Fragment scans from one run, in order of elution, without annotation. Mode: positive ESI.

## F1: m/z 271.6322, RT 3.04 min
m/z	RelativeIntensity
117.037	4
139.052	8
145.018	14
161.064	21
163.027	30
174.073	12
181.038	5
183.078	13
189.044	25
196.086	11
205.092	11
207.053	38
208.057	5
218.098	12
225.066	8
227.104	31
233.071	39
234.074	5
240.115	10
249.119	100
251.078	34
252.084	4

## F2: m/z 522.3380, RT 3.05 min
m/z	RelativeIntensity
87.043	3
89.059	44
131.070	2
133.086	45
134.089	3
177.112	24
178.116	2
221.138	8
265.165	4
271.131	20
309.192	3
415.252	3
459.280	3
503.307	100
504.310	22
505.312	5
520.333	89
522.338	4

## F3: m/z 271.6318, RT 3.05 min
m/z	RelativeIntensity
89.059	7
124.990	5
139.052	17
145.017	19
161.064	41
163.028	28
174.074	11
181.038	8
183.077	18
189.044	48
196.086	25
205.090	10
207.054	49
218.101	7
225.064	6
227.106	31
233.070	64
234.076	7
240.112	5
249.118	100
250.120	11
251.079	35

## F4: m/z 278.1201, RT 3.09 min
m/z	RelativeIntensity
89.057	9
105.072	10
142.043	10
146.044	12
152.950	9
155.048	10
160.048	15
161.065	20
168.053	31
174.070	25
176.085	14
177.058	29
181.063	13
182.057	14
183.079	18
197.092	11
207.109	9
222.024	14
227.102	44
235.098	14
247.099	12
278.121	100

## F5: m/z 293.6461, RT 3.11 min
m/z	RelativeIntensity
89.060	7
145.017	34
161.066	15
163.027	23
174.074	10
181.039	16
183.078	15
189.044	23
196.086	20
205.093	13
207.054	52
218.098	18
225.065	6
227.102	19
233.070	43
240.112	12
249.119	26
251.079	54
271.130	100
272.135	9
277.096	35
278.099	9

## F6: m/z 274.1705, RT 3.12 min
m/z	RelativeIntensity
80.054	20
89.059	100
90.063	9
102.069	25
103.009	2
107.069	3
111.072	4
118.097	3
124.084	9
133.085	71
134.093	9
146.089	16
155.097	13
164.106	6
168.103	3
175.096	3
177.112	28
178.119	4
199.116	3
215.060	3
221.136	5
249.129	3

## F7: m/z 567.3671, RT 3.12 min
m/z	RelativeIntensity
87.044	4
89.059	48
90.063	3
131.070	2
133.086	53
134.089	4
175.096	3
177.112	25
178.115	2
221.139	9
265.165	4
293.144	18
309.191	4
353.217	3
503.306	2
547.333	77
548.336	30
549.338	6
564.360	100
565.362	52

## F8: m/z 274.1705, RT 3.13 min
m/z	RelativeIntensity
80.055	32
81.056	3
89.059	100
90.059	4
102.067	25
107.062	3
108.074	4
111.072	11
115.049	3
124.082	29
133.085	95
134.089	8
137.117	3
146.092	9
155.101	21
171.004	3
177.110	45
178.114	4
221.140	8
242.155	3
252.155	3
265.159	3

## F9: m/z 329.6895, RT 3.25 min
m/z	RelativeIntensity
87.041	3
89.059	100
90.063	5
122.066	3
133.085	56
144.077	79
145.080	2
166.090	50
173.076	3
175.094	7
177.111	31
178.120	3
188.103	41
193.064	3
210.117	9
221.141	11
232.128	2
265.165	5
283.174	8
309.191	3
329.686	3

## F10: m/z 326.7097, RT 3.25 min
m/z	RelativeIntensity
89.059	100
102.068	12
111.072	4
124.080	10
131.069	5
133.086	70
134.089	6
136.075	10
144.077	23
146.093	3
155.100	22
164.071	19
165.072	5
166.090	25
177.112	41
182.080	31
183.083	5
188.103	14
199.124	9
210.116	7
221.138	12
318.195	11

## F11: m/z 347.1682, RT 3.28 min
m/z	RelativeIntensity
86.094	5
89.058	6
125.025	5
129.052	5
133.087	4
135.080	6
136.026	4
151.063	4
162.041	3
166.090	5
169.050	4
178.996	4
195.095	3
218.088	4
225.018	5
226.087	4
239.988	4
258.810	4
326.145	6
333.022	4
345.162	17
347.168	100

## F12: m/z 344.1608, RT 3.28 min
m/z	RelativeIntensity
89.059	11
103.075	10
133.031	9
133.085	11
146.043	25
151.065	13
159.047	22
166.089	26
173.079	19
183.065	16
204.077	16
205.088	9
213.149	9
226.088	21
265.166	16
277.099	11
283.076	11
290.094	9
313.189	14
328.210	9
337.683	9
344.161	100

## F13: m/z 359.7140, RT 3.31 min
m/z	RelativeIntensity
89.059	100
90.063	8
133.085	59
144.076	47
166.090	49
177.113	25
188.103	39
207.053	9
210.117	20
218.098	6
221.138	6
232.131	21
233.069	9
240.113	6
251.079	12
254.143	7
277.094	9
315.156	5
337.171	19
337.674	6
351.202	35
351.701	12

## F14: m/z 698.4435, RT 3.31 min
m/z	RelativeIntensity
87.044	4
89.059	24
133.086	30
134.089	2
175.097	2
177.112	12
221.139	3
679.411	26
680.414	8
696.438	100
698.443	8

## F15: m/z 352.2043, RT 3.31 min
m/z	RelativeIntensity
87.043	2
89.059	100
90.063	4
107.071	4
122.064	4
131.067	2
133.085	64
134.088	6
144.077	57
145.079	4
166.091	66
175.096	4
177.112	26
188.104	35
189.109	2
210.116	16
221.140	11
232.129	11
239.147	3
254.142	3
283.174	5
331.169	2

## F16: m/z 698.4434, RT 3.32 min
m/z	RelativeIntensity
87.044	2
89.059	25
133.086	25
177.112	10
221.137	3
679.411	25
680.414	9
696.438	100
698.443	9

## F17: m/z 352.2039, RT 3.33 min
m/z	RelativeIntensity
87.044	5
89.059	100
90.062	6
107.069	2
131.066	2
133.086	53
134.090	5
144.077	60
153.082	2
166.090	47
177.113	24
178.116	5
188.104	31
210.117	13
217.103	3
221.139	12
232.133	4
283.173	4
307.181	2

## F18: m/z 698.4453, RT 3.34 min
m/z	RelativeIntensity
87.043	5
89.059	29
131.069	2
133.086	34
134.088	2
177.112	9
221.139	3
309.191	2
679.412	27
680.418	10
681.417	2
696.438	100
698.446	9

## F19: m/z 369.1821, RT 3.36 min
m/z	RelativeIntensity
80.053	19
87.041	6
89.059	100
102.067	17
103.036	5
124.081	14
133.086	81
142.095	7
146.090	9
155.098	33
177.112	78
187.098	5
195.095	5
199.127	27
221.139	19
243.151	19
265.161	7
318.702	6
362.228	14
362.735	12
367.181	5
369.184	68

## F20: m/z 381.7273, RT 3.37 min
m/z	RelativeIntensity
89.059	100
133.086	77
134.089	5
144.077	42
166.091	49
177.112	31
188.103	50
199.125	8
207.055	6
210.117	35
217.106	5
218.099	7
221.140	17
232.130	16
240.114	5
254.143	13
277.097	7
362.225	19
362.725	10
373.214	53
373.718	22
374.217	5

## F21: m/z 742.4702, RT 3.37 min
m/z	RelativeIntensity
87.044	4
89.059	26
133.086	30
177.112	11
221.137	3
723.437	18
724.443	6
740.465	100
742.469	9

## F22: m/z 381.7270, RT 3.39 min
m/z	RelativeIntensity
89.059	100
133.085	82
144.077	40
155.101	5
166.090	59
177.112	24
188.102	49
199.124	5
210.115	34
221.137	12
232.130	19
233.069	5
240.112	6
254.141	18
276.156	6
351.198	6
359.182	5
362.223	15
362.729	11
373.215	62
373.714	16
374.216	4

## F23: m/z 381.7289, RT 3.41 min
m/z	RelativeIntensity
80.053	26
89.060	99
102.068	15
103.036	8
111.073	13
124.081	30
131.067	7
133.085	100
134.089	7
144.077	16
155.098	11
164.107	6
166.092	24
177.112	67
188.104	11
199.126	12
207.055	8
210.115	7
221.136	10
232.131	8
283.180	6
373.218	21

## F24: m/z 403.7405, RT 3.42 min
m/z	RelativeIntensity
89.059	100
90.065	6
133.086	79
134.089	7
144.077	40
166.091	51
177.113	38
188.104	46
199.124	7
210.116	41
221.136	14
232.129	16
254.146	11
265.165	6
276.158	8
351.200	5
384.234	8
384.740	13
392.751	7
395.228	80
395.729	17
396.229	5

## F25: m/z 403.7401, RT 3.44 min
m/z	RelativeIntensity
89.059	100
90.063	11
133.085	76
144.077	44
155.099	7
166.091	58
177.112	36
188.102	44
199.126	9
210.118	38
221.138	18
232.130	27
243.153	8
254.145	13
276.157	7
373.220	8
381.198	8
384.236	15
384.739	10
395.226	66
395.731	21
396.230	9

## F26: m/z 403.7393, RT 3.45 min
m/z	RelativeIntensity
89.060	100
133.086	69
144.078	37
151.069	6
155.102	8
166.090	67
177.113	21
178.118	6
188.105	37
199.129	12
210.117	32
217.104	8
221.137	17
232.129	24
243.153	8
254.144	20
265.170	8
283.171	6
373.216	7
384.236	20
395.229	68
395.726	16

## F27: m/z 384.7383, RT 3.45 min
m/z	RelativeIntensity
80.055	11
87.046	6
89.059	79
90.914	3
102.067	19
111.072	6
113.058	4
124.081	22
133.085	100
134.090	5
146.094	6
155.100	17
156.104	4
164.102	5
168.111	5
177.112	36
199.126	7
219.118	3
221.141	7
239.146	4
265.172	3
283.178	4

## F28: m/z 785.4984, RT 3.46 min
m/z	RelativeIntensity
87.042	9
89.059	61
131.068	12
133.086	69
176.056	7
177.110	38
179.118	12
221.132	11
261.082	8
265.160	9
266.176	8
353.222	11
428.063	7
441.273	8
442.268	9
454.147	11
479.123	10
529.066	10
767.364	9
767.465	54
768.469	15
785.491	100

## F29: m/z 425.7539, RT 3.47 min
m/z	RelativeIntensity
89.059	100
133.085	73
134.090	8
144.078	30
155.095	8
166.090	33
175.095	9
177.112	50
188.104	37
199.126	7
210.116	24
221.138	18
232.130	24
254.142	26
276.155	8
324.161	9
406.250	10
406.748	14
414.766	14
417.242	78
417.742	17
418.246	8

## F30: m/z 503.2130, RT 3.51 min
m/z	RelativeIntensity
124.077	10
129.073	10
130.062	10
170.059	100
171.065	10
178.079	9
184.076	38
185.079	35
255.158	12
301.155	27
310.147	11
332.667	11
343.127	10
358.142	18
375.163	13
400.188	11
412.199	12
453.119	10
498.057	10
501.147	10
501.278	10
503.214	69

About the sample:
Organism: Homo sapiens
Mass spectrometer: maXis
Study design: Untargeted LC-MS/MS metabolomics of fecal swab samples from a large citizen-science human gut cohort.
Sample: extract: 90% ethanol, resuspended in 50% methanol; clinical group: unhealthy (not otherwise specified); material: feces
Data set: AmericanGut3K dataset
